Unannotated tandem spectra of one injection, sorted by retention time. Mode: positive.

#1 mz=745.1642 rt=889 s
| MZ | intensity |
| --- | --- |
| 663.3672 | 100 |
| 664.3604 | 50 |
| 607.3478 | 17 |
| 665.3973 | 13 |
| 608.2756 | 4 |
| 663.9424 | 4 |
| 664.6817 | 3 |

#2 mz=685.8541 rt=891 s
| MZ | intensity |
| --- | --- |
| 666.6449 | 100 |
| 667.5405 | 66 |
| 653.1779 | 33 |
| 665.5311 | 26 |
| 514.2410 | 18 |
| 605.2405 | 18 |
| 419.0660 | 18 |
| 606.4592 | 17 |
| 384.0219 | 14 |
| 507.2099 | 14 |
| 515.1154 | 12 |
| 554.1158 | 12 |
| 651.4595 | 11 |
| 431.0840 | 10 |
| 280.8344 | 10 |
| 452.2720 | 9 |
| 529.2186 | 9 |
| 349.0215 | 9 |
| 642.4901 | 8 |
| 665.6606 | 7 |
| 652.4916 | 7 |
| 316.9906 | 7 |
| 334.9591 | 6 |
| 604.2090 | 6 |
| 459.1137 | 6 |
| 441.1157 | 6 |
| 577.6543 | 6 |
| 619.3392 | 5 |

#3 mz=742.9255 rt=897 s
| MZ | intensity |
| --- | --- |
| 663.3976 | 100 |
| 664.3636 | 34 |
| 463.0490 | 23 |
| 607.3008 | 9 |
| 665.3137 | 8 |
| 608.2438 | 6 |
| 464.1362 | 4 |
| 608.4748 | 3 |
| 678.3975 | 2 |

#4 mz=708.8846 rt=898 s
| MZ | intensity |
| --- | --- |
| 663.3805 | 100 |
| 664.3787 | 37 |
| 607.2974 | 22 |
| 608.3163 | 16 |
| 665.3668 | 10 |
| 641.3793 | 10 |
| 551.2484 | 6 |
| 455.1599 | 3 |
| 609.2546 | 3 |
| 552.1580 | 3 |
| 607.9287 | 2 |

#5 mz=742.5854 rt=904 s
| MZ | intensity |
| --- | --- |
| 663.3681 | 100 |
| 664.4006 | 44 |
| 607.3245 | 18 |
| 463.0839 | 10 |
| 608.2826 | 8 |
| 552.1648 | 5 |
| 741.0540 | 4 |
| 543.1978 | 3 |
| 663.7475 | 3 |
| 665.2751 | 3 |
| 601.5315 | 3 |
| 414.8029 | 2 |
| 695.6468 | 2 |
| 697.3033 | 2 |

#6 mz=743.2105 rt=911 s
| MZ | intensity |
| --- | --- |
| 663.3379 | 100 |
| 664.3216 | 54 |
| 607.3679 | 20 |
| 463.2491 | 7 |
| 665.4633 | 5 |
| 741.5314 | 4 |
| 662.9313 | 3 |
| 608.3419 | 3 |
| 723.5220 | 3 |
| 611.5695 | 3 |
| 587.4594 | 3 |
| 609.2288 | 2 |
| 707.6470 | 2 |
| 710.5222 | 2 |
| 675.3035 | 2 |
| 484.9611 | 2 |
| 482.0220 | 2 |

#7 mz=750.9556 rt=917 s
| MZ | intensity |
| --- | --- |
| 496.1335 | 100 |
| 544.2797 | 91 |
| 516.2882 | 68 |
| 498.3864 | 62 |
| 524.0660 | 60 |
| 545.1960 | 45 |
| 552.0846 | 44 |
| 292.0219 | 32 |
| 709.4183 | 28 |
| 734.4156 | 27 |
| 468.2443 | 25 |
| 704.3032 | 25 |
| 518.2408 | 24 |
| 749.3185 | 23 |
| 485.2094 | 22 |
| 732.4091 | 20 |
| 570.3890 | 20 |
| 663.9908 | 19 |
| 482.1477 | 19 |
| 724.7297 | 18 |
| 692.2424 | 18 |
| 589.4277 | 18 |
| 439.3344 | 17 |
| 482.4945 | 17 |
| 689.5673 | 16 |
| 588.4490 | 16 |
| 732.6147 | 16 |
| 733.4675 | 15 |

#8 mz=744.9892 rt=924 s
| MZ | intensity |
| --- | --- |
| 664.3530 | 100 |
| 743.3976 | 46 |
| 714.8657 | 27 |
| 665.2919 | 17 |
| 463.0808 | 16 |
| 312.1478 | 15 |
| 663.3944 | 14 |
| 687.2383 | 14 |
| 515.1785 | 11 |
| 593.3037 | 9 |
| 432.9280 | 9 |
| 639.2717 | 8 |
| 532.4594 | 7 |
| 664.7596 | 7 |
| 675.2725 | 7 |
| 717.1724 | 7 |
| 609.3966 | 7 |
| 386.9278 | 6 |
| 657.3342 | 6 |
| 476.1157 | 5 |
| 697.4707 | 5 |
| 558.1155 | 5 |
| 728.4301 | 5 |
| 708.4910 | 5 |
| 662.3965 | 4 |
| 547.2095 | 3 |
| 668.2402 | 3 |
| 665.7172 | 3 |

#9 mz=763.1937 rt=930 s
| MZ | intensity |
| --- | --- |
| 682.2252 | 100 |
| 530.1826 | 99 |
| 548.1981 | 54 |
| 683.4216 | 41 |
| 593.4602 | 35 |
| 761.5358 | 33 |
| 548.5620 | 25 |
| 547.1793 | 24 |
| 415.0274 | 24 |
| 390.9305 | 21 |
| 745.6364 | 18 |
| 413.9604 | 18 |
| 721.4283 | 16 |
| 491.1793 | 15 |
| 663.2722 | 12 |
| 685.4922 | 12 |
| 725.4905 | 12 |
| 591.2139 | 11 |
| 653.6467 | 11 |
| 413.0349 | 11 |
| 743.4586 | 11 |
| 529.1505 | 10 |
| 531.2714 | 10 |
| 563.3976 | 10 |
| 248.8656 | 10 |
| 717.5584 | 9 |
| 450.9928 | 9 |
| 507.2090 | 9 |

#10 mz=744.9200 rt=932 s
| MZ | intensity |
| --- | --- |
| 664.4181 | 100 |
| 743.2963 | 56 |
| 665.3344 | 46 |
| 663.3644 | 28 |
| 608.2571 | 27 |
| 609.1821 | 26 |
| 465.2068 | 21 |
| 497.2097 | 21 |
| 433.1779 | 19 |
| 696.3972 | 19 |
| 727.4727 | 16 |
| 719.8342 | 15 |
| 463.1251 | 13 |
| 543.0220 | 12 |
| 683.4278 | 9 |
| 685.3661 | 9 |
| 552.2719 | 9 |
| 446.9546 | 9 |
| 533.2094 | 9 |
| 726.3664 | 9 |
| 515.1160 | 8 |
| 466.0534 | 8 |
| 464.0146 | 7 |
| 665.5751 | 6 |
| 687.4233 | 6 |
| 602.6378 | 5 |
| 422.0220 | 5 |
| 697.2711 | 5 |

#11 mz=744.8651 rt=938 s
| MZ | intensity |
| --- | --- |
| 664.3309 | 100 |
| 665.3793 | 61 |
| 663.5470 | 25 |
| 463.9711 | 20 |
| 608.2190 | 19 |
| 463.1025 | 17 |
| 657.3045 | 17 |
| 727.1955 | 15 |
| 609.3659 | 13 |
| 543.4603 | 12 |
| 577.3031 | 12 |
| 666.1883 | 12 |
| 541.2723 | 11 |
| 557.1469 | 10 |
| 532.5232 | 10 |
| 324.9904 | 10 |
| 726.3972 | 10 |
| 487.2071 | 9 |
| 663.0220 | 9 |
| 459.0842 | 9 |
| 489.0219 | 8 |
| 314.9905 | 8 |
| 678.2717 | 8 |
| 465.0531 | 8 |
| 675.3098 | 7 |
| 411.9292 | 7 |
| 695.8428 | 6 |
| 708.3655 | 6 |

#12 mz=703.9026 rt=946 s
| MZ | intensity |
| --- | --- |
| 569.2417 | 100 |
| 418.9786 | 75 |
| 570.2531 | 33 |
| 419.9379 | 22 |
| 621.2418 | 15 |
| 262.9201 | 7 |
| 571.2288 | 5 |
| 263.0864 | 5 |
| 685.4370 | 5 |
| 621.4789 | 5 |
| 623.3109 | 4 |
| 620.1472 | 4 |
| 207.8654 | 4 |
| 645.3973 | 3 |
| 311.3342 | 3 |
| 281.1097 | 3 |
| 285.1199 | 3 |
| 599.2091 | 3 |
| 687.4907 | 3 |
| 321.2719 | 3 |
| 632.4595 | 3 |
| 623.4529 | 3 |
| 266.0530 | 3 |
| 264.0056 | 2 |
| 284.9011 | 2 |
| 621.8251 | 2 |
| 635.2515 | 2 |
| 438.9907 | 2 |

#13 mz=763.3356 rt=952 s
| MZ | intensity |
| --- | --- |
| 682.3179 | 100 |
| 681.4391 | 45 |
| 683.3443 | 21 |
| 621.4671 | 10 |
| 682.5344 | 9 |
| 684.0914 | 9 |
| 743.4551 | 9 |
| 684.4408 | 8 |
| 682.9846 | 7 |
| 413.0499 | 5 |
| 561.9442 | 5 |
| 480.0991 | 5 |
| 760.4288 | 4 |
| 670.3657 | 4 |
| 759.3972 | 4 |
| 664.3514 | 4 |
| 700.3983 | 4 |
| 342.9916 | 3 |
| 683.4990 | 3 |
| 705.3031 | 3 |
| 693.5850 | 3 |
| 546.3818 | 3 |
| 680.7244 | 3 |
| 719.4222 | 3 |
| 703.4282 | 2 |

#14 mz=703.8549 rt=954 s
| MZ | intensity |
| --- | --- |
| 569.2333 | 100 |
| 621.4148 | 71 |
| 622.3282 | 47 |
| 643.3655 | 46 |
| 685.3630 | 44 |
| 393.1476 | 44 |
| 669.3658 | 42 |
| 644.4122 | 37 |
| 418.8060 | 37 |
| 521.0217 | 36 |
| 570.2538 | 33 |
| 548.3968 | 27 |
| 667.4186 | 22 |
| 642.3965 | 21 |
| 503.4159 | 21 |
| 686.7087 | 17 |
| 569.4541 | 16 |
| 469.1776 | 15 |
| 561.3650 | 14 |
| 554.1777 | 14 |
| 573.3344 | 13 |
| 476.9911 | 13 |
| 545.4276 | 12 |
| 559.3082 | 11 |
| 311.0201 | 11 |
| 511.0525 | 10 |
| 439.0859 | 10 |
| 637.3798 | 10 |

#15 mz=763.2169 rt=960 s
| MZ | intensity |
| --- | --- |
| 682.3492 | 100 |
| 695.2382 | 29 |
| 681.1409 | 25 |
| 693.5428 | 25 |
| 393.7725 | 21 |
| 743.4684 | 21 |
| 683.2462 | 19 |
| 508.1165 | 18 |
| 721.3857 | 18 |
| 412.9289 | 15 |
| 513.2404 | 14 |
| 737.2112 | 14 |
| 465.1794 | 13 |
| 672.4614 | 12 |
| 683.4969 | 12 |
| 618.3865 | 12 |
| 731.7140 | 12 |
| 681.7618 | 12 |
| 731.5217 | 12 |
| 684.4452 | 11 |
| 479.9911 | 11 |
| 376.9906 | 10 |
| 434.1158 | 10 |
| 675.3765 | 10 |
| 483.2674 | 10 |
| 504.2090 | 9 |
| 498.1157 | 9 |
| 268.0241 | 9 |

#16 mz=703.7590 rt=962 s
| MZ | intensity |
| --- | --- |
| 685.5728 | 100 |
| 281.0787 | 64 |
| 418.9484 | 55 |
| 621.4206 | 51 |
| 604.3967 | 43 |
| 569.0536 | 40 |
| 403.0830 | 38 |
| 603.2723 | 38 |
| 273.1779 | 38 |
| 641.3035 | 38 |
| 570.3038 | 35 |
| 440.1780 | 32 |
| 450.3657 | 32 |
| 684.6151 | 30 |
| 447.1779 | 30 |
| 622.2098 | 28 |
| 286.9276 | 26 |
| 644.5527 | 25 |
| 387.0218 | 24 |
| 666.4602 | 24 |
| 623.1158 | 21 |
| 531.0878 | 19 |
| 521.2100 | 19 |
| 439.0257 | 19 |
| 472.3644 | 18 |
| 284.8029 | 18 |
| 503.0271 | 17 |
| 657.3093 | 15 |

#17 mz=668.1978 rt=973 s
| MZ | intensity |
| --- | --- |
| 587.2874 | 100 |
| 588.3254 | 24 |
| 586.3531 | 24 |
| 584.3536 | 3 |
| 589.2655 | 2 |

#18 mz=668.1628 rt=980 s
| MZ | intensity |
| --- | --- |
| 587.3055 | 100 |
| 553.2408 | 17 |
| 587.9606 | 11 |
| 586.2795 | 11 |
| 469.2068 | 10 |
| 588.3900 | 9 |
| 408.0219 | 8 |
| 442.9908 | 7 |
| 530.1783 | 7 |
| 648.2442 | 6 |
| 586.4792 | 6 |
| 589.3231 | 6 |
| 446.1001 | 5 |
| 410.0848 | 5 |
| 315.9917 | 5 |
| 579.2104 | 5 |
| 446.2430 | 4 |
| 622.1785 | 4 |
| 441.2415 | 4 |
| 623.2087 | 3 |
| 495.1470 | 3 |
| 592.5533 | 3 |
| 311.1155 | 3 |
| 402.0827 | 3 |
| 483.0842 | 3 |
| 330.9272 | 2 |

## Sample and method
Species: Fungi
MS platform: amaZon X
Preparation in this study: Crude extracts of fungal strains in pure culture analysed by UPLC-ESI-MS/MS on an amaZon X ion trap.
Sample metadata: material: crude extract of pure fungal culture; method: UPLC-ESI-MS/MS, amaZon X; setting: root endosphere isolate
Data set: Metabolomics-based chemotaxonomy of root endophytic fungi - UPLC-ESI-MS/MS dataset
